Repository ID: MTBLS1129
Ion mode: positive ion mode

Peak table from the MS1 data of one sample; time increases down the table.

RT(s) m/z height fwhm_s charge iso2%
461 722.506 3.3e3 21 - -
461 344.242 7.5e3 4 1 -
461 459.283 5.0e3 13 - -
461 824.555 4.0e3 4 - -
461 179.141 2.8e3 3 - -
461 221.227 2.5e3 2 - -
461 325.212 1.6e4 3 1 7
461 833.584 1.3e4 11 - -
461 546.484 1.2e4 8 1 -
461 335.163 9.3e3 4 - -
461 639.390 7.1e3 3 1 50
461 360.221 6.8e3 3 - -
461 802.535 6.7e3 3 - -
461 848.537 6.1e3 3 - -
461 846.523 5.9e3 3 1 -
461 175.146 4.9e3 3 - -
461 161.132 4.2e3 3 - -
461 189.163 4.2e3 3 - -
461 193.159 3.8e3 3 - -
461 713.445 3.8e3 17 - -
461 844.524 3.8e3 25 - -
461 259.239 3.4e3 3 - -
461 362.244 3.0e3 5 - -
461 575.504 2.7e3 29 - -
461 721.470 2.6e3 2 - -
461 769.487 2.6e3 5 - -
461 461.187 2.6e3 3 - -
461 689.402 2.3e3 3 1 39
462 872.534 1.4e4 3 1 23
462 820.520 1.4e4 4 - -
462 836.611 1.3e4 3 1 -
462 766.571 1.2e4 3 1 79
462 804.839 9.4e3 2 - -
462 723.496 8.5e3 3 - -
462 725.830 8.1e3 2 - -
462 700.488 6.9e3 3 1 -
462 707.376 6.4e3 3 - -
462 728.519 5.9e3 3 - -
462 794.567 5.8e3 4 - -
462 745.477 5.8e3 3 - -
462 878.582 5.3e3 3 - -
462 393.198 5.1e3 3 1 -
462 896.540 5.0e3 3 1 28
462 341.161 4.8e3 4 - -
462 577.519 4.8e3 55 - -
462 437.194 4.7e3 20 - -
462 835.662 4.6e3 3 - -
462 481.267 4.5e3 3 1 -
462 764.541 4.0e3 10 1 -
462 303.217 3.9e3 3 - -
462 599.502 3.8e3 57 1 -
462 147.117 3.2e3 3 - -
462 207.174 3.1e3 3 - -
462 163.148 3.1e3 3 - -
462 826.565 2.8e3 7 - -
462 783.068 2.7e3 2 - -
462 667.486 2.6e3 4 - -
462 334.166 2.5e3 4 - -
462 876.569 5.7e3 3 1 -
462 793.542 4.8e3 3 - -
462 816.585 4.6e3 4 1 39
462 414.276 2.4e3 4 - -
462 413.265 9.8e3 14 - -
462 890.528 2.7e3 7 - -
462 625.521 2.7e3 5 1 -
463 265.250 8.1e3 3 - -
463 247.241 2.7e3 2 - -
463 357.299 8.4e3 3 1 -
463 265.253 8.1e3 3 - -
464 407.313 5.2e3 3 1 -
464 429.297 4.6e3 3 1 -
464 649.463 2.4e3 3 - -
464 167.990 2.2e3 2 - -
464 415.234 9.0e3 3 - -
464 399.256 3.2e3 6 - -
464 678.500 2.9e3 3 - -
464 350.256 2.6e3 2 - -
464 353.264 7.6e3 3 - -
464 205.632 2.9e3 3 - -
464 416.245 2.4e3 2 - -
465 383.276 3.8e3 14 - -
465 744.591 4.1e3 11 - -
465 774.543 3.1e3 9 - -
465 399.774 2.8e3 3 - -
466 427.305 5.3e3 14 - -
466 247.167 2.8e3 3 - -
466 194.153 1.4e4 108 - -
466 890.527 3.0e3 5 - -
467 478.329 3.3e3 24 1 -
467 460.272 2.9e3 6 - -
467 764.532 2.8e3 4 - -
467 560.415 2.5e3 7 - -
467 622.445 2.3e3 17 - -
467 865.527 2.3e3 4 - -
467 217.107 5.3e3 9 - -
467 510.355 5.8e3 3 1 -
467 865.512 2.2e3 11 1 -
468 210.127 6.1e3 3 1 -
468 258.133 2.2e3 2 - -
468 574.387 6.7e3 5 1 -
